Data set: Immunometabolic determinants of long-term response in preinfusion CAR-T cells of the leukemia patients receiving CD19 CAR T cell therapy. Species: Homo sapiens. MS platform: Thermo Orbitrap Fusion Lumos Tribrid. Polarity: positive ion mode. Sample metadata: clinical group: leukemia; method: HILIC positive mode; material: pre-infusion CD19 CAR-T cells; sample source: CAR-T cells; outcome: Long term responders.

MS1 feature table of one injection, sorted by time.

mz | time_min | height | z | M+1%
188.176 | 8.78 | 1.5e5 | - | -
585.895 | 8.78 | 1.3e5 | - | -
567.950 | 8.78 | 1.0e5 | - | -
531.034 | 8.78 | 1.0e5 | - | -
563.913 | 8.79 | 4.0e5 | - | -
465.937 | 8.79 | 3.2e5 | - | -
170.042 | 8.79 | 2.1e5 | - | -
428.017 | 8.79 | 1.8e5 | - | -
330.041 | 8.79 | 1.7e5 | - | -
647.917 | 8.79 | 1.4e5 | - | -
216.146 | 8.79 | 1.2e5 | - | -
378.080 | 8.79 | 1.1e5 | - | -
124.052 | 8.80 | 4.7e5 | - | -
253.008 | 8.80 | 3.5e5 | - | -
97.028 | 8.81 | 2.5e5 | - | -
123.055 | 8.82 | 4.8e5 | - | -
476.827 | 8.82 | 3.5e5 | - | -
340.931 | 8.82 | 3.3e5 | - | -
396.861 | 8.82 | 3.2e5 | - | -
654.770 | 8.82 | 1.9e5 | - | -
450.926 | 8.82 | 1.6e5 | - | -
498.809 | 8.82 | 1.5e5 | - | -
434.988 | 8.82 | 1.3e5 | - | -
420.897 | 8.83 | 7.9e5 | 1 | 11
522.845 | 8.83 | 3.2e5 | 1 | 14
433.887 | 8.83 | 3.0e5 | - | -
556.793 | 8.83 | 2.6e5 | - | -
578.775 | 8.83 | 2.2e5 | - | -
353.921 | 8.83 | 2.1e5 | - | -
352.949 | 8.83 | 1.4e5 | - | -
540.856 | 8.83 | 1.3e5 | - | -
602.877 | 8.83 | 1.2e5 | - | -
98.984 | 8.84 | 5.4e5 | - | -
364.967 | 8.84 | 4.7e5 | 1 | 13
518.874 | 8.84 | 4.0e5 | 1 | 14
598.840 | 8.84 | 1.8e5 | - | -
462.944 | 8.84 | 1.8e5 | - | -
786.163 | 8.84 | 1.2e5 | - | -
540.833 | 8.84 | 1.1e5 | - | -
196.961 | 8.84 | 1.1e5 | - | -
460.824 | 8.85 | 3.6e5 | - | -
430.862 | 8.86 | 3.9e5 | - | -
442.879 | 8.86 | 3.4e5 | 1 | 12
386.949 | 8.86 | 2.3e5 | - | -
382.978 | 8.86 | 1.2e5 | - | -
96.044 | 8.87 | 3.8e5 | - | -
448.835 | 8.87 | 1.6e5 | - | -
144.982 | 8.87 | 1.0e5 | - | -
414.884 | 8.88 | 1.7e5 | - | -
404.960 | 8.88 | 1.1e5 | - | -
332.885 | 8.90 | 2.7e5 | - | -
284.053 | 8.90 | 1.2e5 | - | -
222.980 | 8.90 | 1.2e5 | - | -
188.139 | 8.91 | 5.0e5 | 1 | 11
204.087 | 8.91 | 1.4e5 | - | -
275.935 | 8.92 | 2.3e5 | - | -
295.903 | 8.92 | 1.4e5 | - | -
324.928 | 8.93 | 5.4e5 | - | -
380.858 | 8.93 | 3.0e5 | - | -
350.858 | 8.93 | 2.3e5 | - | -
362.913 | 8.93 | 1.1e5 | - | -
219.098 | 8.93 | 2.5e5 | - | -
246.109 | 8.93 | 1.6e5 | - | -
245.113 | 8.93 | 1.4e5 | - | -
246.181 | 8.94 | 2.6e5 | - | -
506.039 | 8.94 | 1.5e5 | - | -
227.114 | 8.94 | 1.1e5 | - | -
368.023 | 8.95 | 1.7e5 | - | -
346.009 | 8.95 | 1.6e5 | - | -
528.021 | 8.95 | 1.2e5 | - | -
293.098 | 8.96 | 6.5e5 | 1 | 12
249.108 | 8.96 | 6.2e5 | 1 | 12
83.060 | 8.96 | 5.3e5 | - | -
369.250 | 8.96 | 1.6e5 | - | -
174.124 | 8.96 | 1.2e5 | - | -
134.045 | 8.97 | 9.4e5 | - | -
124.052 | 8.97 | 6.2e5 | - | -
293.908 | 8.97 | 3.2e5 | - | -
422.905 | 8.97 | 1.5e5 | - | -
109.028 | 8.97 | 1.2e5 | - | -
180.088 | 8.98 | 9.2e5 | 1 | 8
262.907 | 8.98 | 2.8e5 | - | -
205.035 | 8.98 | 1.6e5 | - | -
346.910 | 8.98 | 1.0e5 | - | -
231.098 | 9.00 | 2.6e5 | - | -
546.045 | 9.00 | 2.0e5 | - | -
408.029 | 9.00 | 1.1e5 | - | -
506.006 | 9.00 | 1.1e5 | - | -
152.057 | 9.01 | 1.1e6 | 1 | 5
236.957 | 9.01 | 2.1e5 | - | -
391.884 | 9.01 | 1.6e5 | - | -
568.027 | 9.01 | 1.2e5 | - | -
473.120 | 9.01 | 1.0e5 | - | -
283.019 | 9.02 | 4.0e5 | - | -
243.027 | 9.02 | 3.6e5 | - | -
104.992 | 9.02 | 1.1e5 | - | -
261.030 | 9.03 | 2.8e5 | - | -
431.073 | 9.03 | 2.0e5 | - | -
145.050 | 9.03 | 1.2e5 | - | -
274.092 | 9.03 | 1.1e5 | - | -
403.082 | 9.04 | 5.6e5 | 1 | 15
501.059 | 9.04 | 3.5e5 | - | -
336.140 | 9.04 | 2.7e5 | 1 | 35
345.106 | 9.04 | 1.8e5 | - | -
344.119 | 9.04 | 1.8e5 | - | -
205.082 | 9.04 | 1.5e5 | - | -
465.103 | 9.04 | 1.3e5 | - | -
306.130 | 9.04 | 1.2e5 | - | -
349.074 | 9.04 | 1.2e5 | - | -
97.028 | 9.05 | 1.2e6 | - | -
126.136 | 9.05 | 4.6e5 | - | -
513.015 | 9.05 | 3.1e5 | - | -
722.176 | 9.05 | 1.3e5 | - | -
563.081 | 9.05 | 1.2e5 | - | -
593.019 | 9.05 | 1.1e5 | - | -
515.011 | 9.05 | 1.1e5 | - | -
664.116 | 9.05 | 1.1e5 | - | -
210.993 | 9.06 | 6.0e5 | - | -
492.156 | 9.06 | 4.1e5 | 1 | 19
761.192 | 9.06 | 2.1e5 | 1 | 34
495.042 | 9.06 | 1.2e5 | - | -
252.020 | 9.07 | 1.1e6 | - | -
228.020 | 9.07 | 6.8e5 | - | -
73.028 | 9.07 | 4.2e5 | - | -
229.004 | 9.07 | 3.5e5 | - | -
122.081 | 9.07 | 3.2e5 | - | -
178.283 | 9.07 | 2.4e5 | - | -
154.044 | 9.07 | 1.9e5 | - | -
156.042 | 9.07 | 1.8e5 | - | -
468.057 | 9.07 | 1.6e5 | - | -
81.033 | 9.07 | 1.2e5 | - | -
335.095 | 9.08 | 9.8e5 | 1 | 13
404.176 | 9.08 | 6.1e5 | 1 | 21
300.129 | 9.08 | 5.8e5 | - | -
174.076 | 9.08 | 5.8e5 | - | -
305.085 | 9.08 | 5.6e5 | 1 | 13
773.149 | 9.08 | 2.7e5 | 1 | 32
734.255 | 9.08 | 2.7e5 | - | -
265.092 | 9.08 | 2.7e5 | - | -
295.103 | 9.08 | 2.6e5 | - | -
143.034 | 9.08 | 2.6e5 | - | -
506.172 | 9.08 | 2.1e5 | - | -
214.092 | 9.08 | 2.0e5 | - | -
365.127 | 9.08 | 1.5e5 | - | -
374.130 | 9.08 | 1.4e5 | - | -
479.065 | 9.08 | 1.4e5 | - | -
282.118 | 9.08 | 1.1e5 | - | -
333.079 | 9.08 | 1.0e5 | - | -
341.108 | 9.09 | 1.3e6 | 1 | 14
397.074 | 9.09 | 1.2e6 | 1 | 15
276.119 | 9.09 | 8.3e5 | 1 | 12
87.092 | 9.09 | 5.1e5 | - | -
161.044 | 9.09 | 3.8e5 | - | -
87.044 | 9.09 | 3.4e5 | - | -
103.039 | 9.09 | 3.1e5 | - | -
390.161 | 9.09 | 2.2e5 | - | -
113.023 | 9.09 | 2.0e5 | - | -
417.172 | 9.09 | 2.0e5 | - | -
328.124 | 9.09 | 1.7e5 | - | -
99.044 | 9.09 | 1.6e5 | - | -
755.176 | 9.09 | 1.5e5 | - | -
415.038 | 9.09 | 1.4e5 | - | -
95.274 | 9.09 | 1.3e5 | - | -
241.071 | 9.09 | 1.3e5 | - | -
124.052 | 9.10 | 7.7e5 | - | -
582.061 | 9.10 | 4.3e5 | - | -
219.005 | 9.10 | 3.5e5 | - | -
186.993 | 9.10 | 1.6e5 | - | -
701.097 | 9.10 | 1.3e5 | - | -
253.021 | 9.10 | 1.2e5 | - | -
130.097 | 9.11 | 5.5e5 | - | -
237.016 | 9.11 | 1.6e5 | - | -
556.057 | 9.11 | 1.4e5 | - | -
235.093 | 9.11 | 1.2e5 | - | -
273.037 | 9.12 | 1.6e5 | - | -
74.096 | 9.13 | 1.0e6 | - | -
489.115 | 9.13 | 8.9e5 | 1 | 18
544.101 | 9.13 | 1.1e5 | - | -
522.119 | 9.13 | 1.0e5 | - | -
96.044 | 9.14 | 4.8e5 | - | -
127.098 | 9.14 | 2.2e5 | - | -
137.071 | 9.14 | 1.3e5 | - | -
130.097 | 9.15 | 7.1e5 | - | -
283.046 | 9.15 | 3.1e5 | - | -
288.253 | 9.15 | 2.0e5 | - | -
603.262 | 9.15 | 1.9e5 | - | -
176.116 | 9.15 | 1.5e5 | - | -
505.224 | 9.15 | 1.5e5 | - | -
158.092 | 9.15 | 1.3e5 | - | -
197.101 | 9.15 | 1.1e5 | - | -
511.096 | 9.15 | 1.0e5 | - | -
335.074 | 9.16 | 7.1e5 | 1 | 10
168.066 | 9.16 | 1.0e5 | - | -
138.055 | 9.16 | 6.3e5 | - | -
84.081 | 9.16 | 3.4e5 | - | -
357.056 | 9.16 | 1.2e5 | - | -
318.130 | 9.16 | 1.1e5 | - | -
204.087 | 9.17 | 7.2e5 | - | -
482.198 | 9.17 | 6.6e5 | 1 | 18
630.071 | 9.17 | 5.4e5 | 1 | 29
186.076 | 9.17 | 4.3e5 | - | -
426.991 | 9.17 | 3.9e5 | 1 | 12
405.010 | 9.17 | 2.8e5 | - | -
144.066 | 9.17 | 2.6e5 | - | -
749.107 | 9.17 | 2.4e5 | - | -
546.029 | 9.17 | 1.9e5 | - | -
625.115 | 9.17 | 1.1e5 | - | -
652.052 | 9.17 | 1.1e5 | - | -
754.194 | 9.17 | 1.0e5 | - | -
130.086 | 9.18 | 6.1e5 | - | -
96.044 | 9.18 | 4.7e5 | - | -
111.055 | 9.18 | 3.1e5 | - | -
504.180 | 9.18 | 1.2e5 | - | -
246.156 | 9.19 | 8.8e5 | 1 | 10
112.050 | 9.19 | 7.7e5 | - | -
588.087 | 9.19 | 1.5e5 | - | -
469.050 | 9.19 | 1.3e5 | - | -
346.041 | 9.20 | 7.4e5 | 1 | 11
319.072 | 9.20 | 1.9e5 | - | -
278.064 | 9.20 | 1.8e5 | - | -
225.016 | 9.21 | 3.6e5 | - | -
127.039 | 9.21 | 3.4e5 | - | -
402.056 | 9.21 | 2.2e5 | - | -
207.005 | 9.21 | 1.4e5 | - | -
305.001 | 9.21 | 1.1e5 | - | -
283.019 | 9.22 | 7.0e5 | 1 | 6
261.037 | 9.22 | 2.0e5 | - | -
133.097 | 9.22 | 1.6e5 | - | -
185.990 | 9.22 | 1.5e5 | - | -
74.096 | 9.23 | 1.1e6 | - | -
164.008 | 9.23 | 5.9e5 | - | -
87.092 | 9.23 | 5.6e5 | - | -
615.154 | 9.23 | 2.7e5 | 1 | 29
156.077 | 9.24 | 9.2e5 | - | -
322.071 | 9.24 | 2.9e5 | - | -
110.071 | 9.24 | 2.5e5 | - | -
242.642 | 9.24 | 2.1e5 | - | -
283.967 | 9.24 | 1.5e5 | - | -
338.077 | 9.24 | 1.2e5 | - | -
123.055 | 9.24 | 6.4e5 | - | -
428.037 | 9.24 | 4.5e5 | 1 | 14
116.071 | 9.24 | 2.1e5 | - | -
345.988 | 9.24 | 2.1e5 | - | -
289.981 | 9.24 | 1.6e5 | - | -
305.028 | 9.24 | 1.3e5 | - | -
350.858 | 9.24 | 1.1e5 | - | -
165.051 | 9.25 | 3.0e5 | - | -
184.063 | 9.26 | 1.5e5 | - | -
280.964 | 9.26 | 1.5e5 | - | -
324.007 | 9.26 | 1.1e5 | - | -
83.060 | 9.28 | 5.4e5 | - | -
299.085 | 9.28 | 1.4e5 | - | -
584.089 | 9.31 | 8.4e5 | 1 | 16
426.991 | 9.31 | 5.1e5 | 1 | 12
589.044 | 9.31 | 4.7e5 | 1 | 27
184.083 | 9.31 | 2.4e5 | - | -
611.026 | 9.31 | 1.9e5 | - | -
546.029 | 9.31 | 1.1e5 | - | -
422.036 | 9.32 | 3.2e5 | - | -
123.055 | 9.33 | 6.9e5 | - | -
111.055 | 9.33 | 3.1e5 | - | -
180.088 | 9.33 | 1.3e5 | - | -
142.939 | 9.34 | 2.0e5 | - | -
464.081 | 9.34 | 1.6e5 | - | -
304.023 | 9.34 | 1.6e5 | - | -
283.958 | 9.34 | 1.6e5 | - | -
86.096 | 9.34 | 1.3e5 | - | -
263.088 | 9.34 | 1.2e5 | - | -
124.052 | 9.35 | 9.0e5 | - | -
122.096 | 9.35 | 8.5e5 | - | -
87.092 | 9.35 | 5.6e5 | - | -
125.000 | 9.35 | 2.1e5 | - | -
326.005 | 9.35 | 1.8e5 | - | -
286.087 | 9.35 | 1.6e5 | - | -
356.076 | 9.35 | 1.5e5 | - | -
178.284 | 9.36 | 1.4e5 | - | -
261.037 | 9.37 | 1.3e5 | - | -
444.032 | 9.38 | 4.0e5 | - | -
184.081 | 9.38 | 1.7e5 | - | -
102.091 | 9.38 | 1.5e5 | - | -
590.090 | 9.38 | 1.3e5 | - | -
302.946 | 9.38 | 1.1e5 | - | -
74.096 | 9.39 | 1.0e6 | - | -
249.072 | 9.40 | 1.3e5 | - | -
367.139 | 9.41 | 1.9e5 | - | -
543.153 | 9.41 | 1.8e5 | - | -
399.145 | 9.42 | 5.5e5 | 1 | 17
304.032 | 9.42 | 2.1e5 | - | -
340.081 | 9.42 | 1.6e5 | - | -
206.055 | 9.43 | 1.2e6 | 1 | 7
291.130 | 9.43 | 3.6e5 | - | -
247.094 | 9.43 | 1.3e5 | - | -
298.053 | 9.44 | 1.4e5 | - | -
83.060 | 9.46 | 4.5e5 | - | -
283.967 | 9.46 | 1.0e5 | - | -
241.031 | 9.47 | 2.0e5 | - | -
124.052 | 9.48 | 8.9e5 | - | -
87.092 | 9.48 | 5.5e5 | - | -
326.014 | 9.48 | 2.4e5 | 1 | 13
332.885 | 9.48 | 1.6e5 | - | -
83.060 | 9.49 | 4.4e5 | - | -
83.060 | 9.52 | 4.8e5 | 1 | 7
262.907 | 9.52 | 2.6e5 | - | -
178.285 | 9.52 | 1.4e5 | - | -
406.146 | 9.53 | 1.6e5 | - | -
444.032 | 9.54 | 2.2e5 | - | -
202.994 | 9.54 | 1.8e5 | - | -
606.084 | 9.54 | 1.1e5 | - | -
293.908 | 9.54 | 3.1e5 | - | -
96.044 | 9.55 | 4.3e5 | - | -
640.045 | 9.56 | 3.3e5 | 1 | 24
87.092 | 9.57 | 5.9e5 | - | -
295.903 | 9.58 | 1.3e5 | - | -
324.928 | 9.59 | 1.7e5 | - | -
236.957 | 9.60 | 3.5e5 | - | -
427.095 | 9.60 | 1.5e5 | - | -
142.948 | 9.61 | 4.7e5 | - | -
74.096 | 9.63 | 9.1e5 | - | -
127.087 | 9.63 | 4.1e5 | - | -
430.862 | 9.63 | 1.0e5 | - | -
405.010 | 9.65 | 4.1e5 | - | -
275.935 | 9.65 | 3.2e5 | - | -
218.984 | 9.65 | 2.9e5 | - | -
598.068 | 9.65 | 1.3e5 | - | -
137.071 | 9.65 | 1.2e5 | - | -
354.867 | 9.65 | 1.2e5 | - | -
603.024 | 9.65 | 1.1e5 | - | -
238.953 | 9.65 | 1.3e5 | - | -
237.979 | 9.66 | 1.6e5 | - | -
177.958 | 9.69 | 1.1e5 | - | -
124.052 | 9.70 | 1.0e6 | - | -
123.055 | 9.70 | 8.5e5 | - | -
195.968 | 9.70 | 1.2e5 | - | -
177.981 | 9.70 | 1.2e5 | - | -
436.866 | 9.71 | 1.1e5 | - | -
338.889 | 9.71 | 1.1e5 | - | -
379.916 | 9.72 | 2.1e5 | - | -
87.092 | 9.72 | 6.8e5 | - | -
357.934 | 9.72 | 4.1e5 | 1 | 19
414.884 | 9.72 | 2.7e5 | - | -
316.908 | 9.72 | 1.9e5 | - | -
281.939 | 9.73 | 3.2e5 | - | -
261.955 | 9.73 | 1.6e5 | - | -
96.044 | 9.74 | 4.2e5 | - | -
300.984 | 9.74 | 2.6e5 | - | -
200.997 | 9.75 | 1.2e6 | - | -
74.096 | 9.75 | 8.4e5 | - | -
157.975 | 9.75 | 6.5e5 | - | -
98.071 | 9.75 | 3.4e5 | - | -
166.055 | 9.75 | 3.1e5 | - | -
159.970 | 9.75 | 2.8e5 | - | -
267.048 | 9.75 | 2.0e5 | - | -
137.071 | 9.75 | 1.3e5 | - | -
143.036 | 9.76 | 4.8e5 | 1 | 13
299.987 | 9.76 | 4.5e5 | - | -
123.040 | 9.76 | 2.7e5 | - | -
168.052 | 9.76 | 1.3e5 | - | -
302.999 | 9.76 | 1.1e5 | - | -
277.968 | 9.77 | 3.4e5 | - | -
382.974 | 9.77 | 2.7e5 | - | -
301.983 | 9.77 | 2.4e5 | - | -
286.044 | 9.77 | 2.1e5 | 1 | 24
205.004 | 9.77 | 2.1e5 | - | -
203.007 | 9.78 | 1.2e6 | - | -
259.957 | 9.78 | 1.0e6 | 1 | 14
266.036 | 9.78 | 1.0e6 | 1 | 25
123.055 | 9.78 | 8.8e5 | - | -
307.063 | 9.78 | 7.3e5 | 1 | 33
179.991 | 9.78 | 2.1e5 | - | -
420.930 | 9.78 | 2.0e5 | - | -
183.062 | 9.79 | 6.8e5 | - | -
345.018 | 9.79 | 4.2e5 | 1 | 35
282.014 | 9.79 | 3.8e5 | - | -
243.983 | 9.79 | 2.9e5 | - | -
160.045 | 9.79 | 2.7e5 | - | -
220.967 | 9.79 | 1.4e5 | - | -
359.958 | 9.79 | 1.2e5 | - | -
284.047 | 9.80 | 6.7e5 | 1 | 30
303.992 | 9.80 | 3.4e5 | 1 | 29
322.003 | 9.80 | 2.7e5 | 1 | 35
247.004 | 9.80 | 1.9e5 | - | -
341.948 | 9.80 | 1.4e5 | 1 | 31
324.015 | 9.80 | 1.3e5 | - | -
334.918 | 9.80 | 1.1e5 | - | -
138.027 | 9.80 | 2.7e5 | - | -
307.013 | 9.80 | 2.1e5 | - | -
319.969 | 9.80 | 1.6e5 | - | -
477.880 | 9.80 | 1.2e5 | - | -
125.028 | 9.81 | 1.3e5 | - | -
282.989 | 9.81 | 1.2e5 | - | -
202.056 | 9.83 | 4.3e5 | - | -
240.012 | 9.83 | 2.9e5 | - | -
204.008 | 9.83 | 1.4e5 | - | -
185.059 | 9.83 | 1.3e5 | - | -
221.017 | 9.83 | 1.1e5 | - | -
185.046 | 9.84 | 2.1e5 | - | -
275.025 | 9.85 | 1.4e5 | - | -
344.968 | 9.85 | 1.4e5 | - | -
184.057 | 9.88 | 1.3e5 | - | -
87.092 | 9.90 | 6.4e5 | 1 | 6
